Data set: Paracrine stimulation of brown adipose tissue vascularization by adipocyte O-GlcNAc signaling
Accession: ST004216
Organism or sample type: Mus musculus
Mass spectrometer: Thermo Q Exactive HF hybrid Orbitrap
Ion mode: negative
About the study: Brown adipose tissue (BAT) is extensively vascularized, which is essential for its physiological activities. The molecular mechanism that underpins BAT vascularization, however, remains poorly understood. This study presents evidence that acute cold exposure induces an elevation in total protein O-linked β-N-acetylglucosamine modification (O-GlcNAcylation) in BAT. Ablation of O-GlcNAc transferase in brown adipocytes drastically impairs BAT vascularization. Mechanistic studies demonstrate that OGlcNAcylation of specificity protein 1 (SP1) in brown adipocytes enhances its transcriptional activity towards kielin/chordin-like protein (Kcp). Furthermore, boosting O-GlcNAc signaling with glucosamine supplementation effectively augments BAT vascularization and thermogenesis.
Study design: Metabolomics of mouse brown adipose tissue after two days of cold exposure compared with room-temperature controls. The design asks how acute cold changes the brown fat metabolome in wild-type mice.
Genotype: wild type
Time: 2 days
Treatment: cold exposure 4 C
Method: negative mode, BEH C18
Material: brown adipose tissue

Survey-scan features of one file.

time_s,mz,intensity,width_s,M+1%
205,401.2041,1.6e4,5,-
205,344.1827,4.9e4,6,19
205,163.0402,1.7e4,7,-
205,685.1367,1.1e5,2,47
206,300.1927,2.1e4,4,17
206,330.2033,1.9e4,4,24
206,145.0507,1.7e4,5,-
206,357.2507,1.6e4,4,-
207,158.9787,1.4e5,5,-
207,242.9433,3.1e4,32,-
207,521.6091,2.1e4,6,-
207,103.0401,6.4e4,4,-
207,782.1381,1.5e4,4,41
208,112.9857,1.4e5,7,-
208,129.9759,4.6e4,31,-
208,161.0457,8.9e4,6,-
208,153.0195,2.4e4,5,-
208,190.0908,2.4e4,4,-
208,121.9441,1.7e4,31,-
209,103.0401,6.2e4,3,-
209,145.0507,1.6e4,4,-
209,101.0244,8.7e4,7,-
209,164.9274,2.5e4,32,-
209,226.9659,1.7e4,31,-
209,119.9470,4.8e4,48,-
209,102.9568,2.0e4,31,-
209,385.2092,1.5e4,5,19
210,229.1556,8.0e4,4,11
210,1042.2250,1.5e4,3,45
210,359.1281,1.4e4,6,-
211,216.1240,1.6e4,7,-
212,284.1613,4.6e4,6,14
212,179.0561,1.6e4,21,-
212,355.1985,1.6e4,4,-
213,735.1542,3.5e4,3,-
214,356.0813,2.7e5,5,24
214,201.1132,7.7e4,5,12
214,357.0784,1.9e4,6,30
214,183.0048,1.8e4,4,-
214,101.0244,9.4e4,4,-
214,376.1511,1.6e4,6,-
215,324.0917,1.7e5,5,-
215,227.1400,3.8e4,16,17
215,399.0996,2.4e4,5,14
215,148.0707,2.0e4,4,-
215,363.1595,1.4e4,5,-
215,87.1302,1.6e5,5,-
215,161.0457,9.2e4,9,-
215,562.1306,3.8e4,4,19
215,414.2721,2.1e4,4,24
215,145.0507,1.7e4,5,-
215,803.1263,1.4e4,6,74
216,103.0401,6.3e4,15,-
216,112.9373,5.7e4,5,-
216,290.0337,4.5e4,4,10
216,87.0087,4.1e4,106,-
216,868.1066,4.0e4,7,33
216,196.0400,3.8e4,5,-
216,79.2434,3.5e4,3,-
216,100.9336,3.4e4,11,-
216,87.2417,3.0e4,5,-
216,99.0088,1.5e4,24,-
216,191.0198,2.1e5,7,8
216,111.0088,2.7e4,7,-
217,807.1385,4.2e4,7,25
218,116.0717,9.6e4,402,-
218,124.0404,6.5e4,162,-
218,80.7735,1.4e4,5,-
218,325.0930,1.4e4,5,-
218,261.1275,1.6e4,3,-
219,88.0404,3.6e4,17,-
219,806.1352,1.3e5,7,-
219,101.0244,9.8e4,8,-
219,126.9051,6.1e4,5,-
219,852.1297,2.3e4,7,-
219,782.1382,1.7e4,6,36
219,822.1086,1.6e4,7,-
219,122.0248,1.4e5,77,-
219,477.1987,2.5e4,5,19
219,308.0985,1.7e4,11,-
220,161.0457,9.4e4,4,-
220,179.0561,1.7e4,9,-
220,426.2357,1.6e4,3,-
220,215.1124,5.5e4,4,-
220,206.0822,5.1e4,5,9
220,297.0662,2.0e4,3,-
222,112.9857,1.4e5,7,-
222,676.8059,1.7e4,4,59
222,471.2569,3.6e4,3,22
223,183.0299,4.6e4,7,11
223,146.9614,5.4e4,68,-
223,126.9051,5.4e4,3,-
224,158.9787,1.5e5,24,-
224,119.9470,6.5e4,4,-
224,88.0404,3.2e4,3,-
224,184.0979,1.7e4,4,-
225,161.0457,8.9e4,3,-
225,216.1240,1.8e4,3,-
225,401.1829,1.4e4,3,-
226,202.1085,9.0e4,4,14
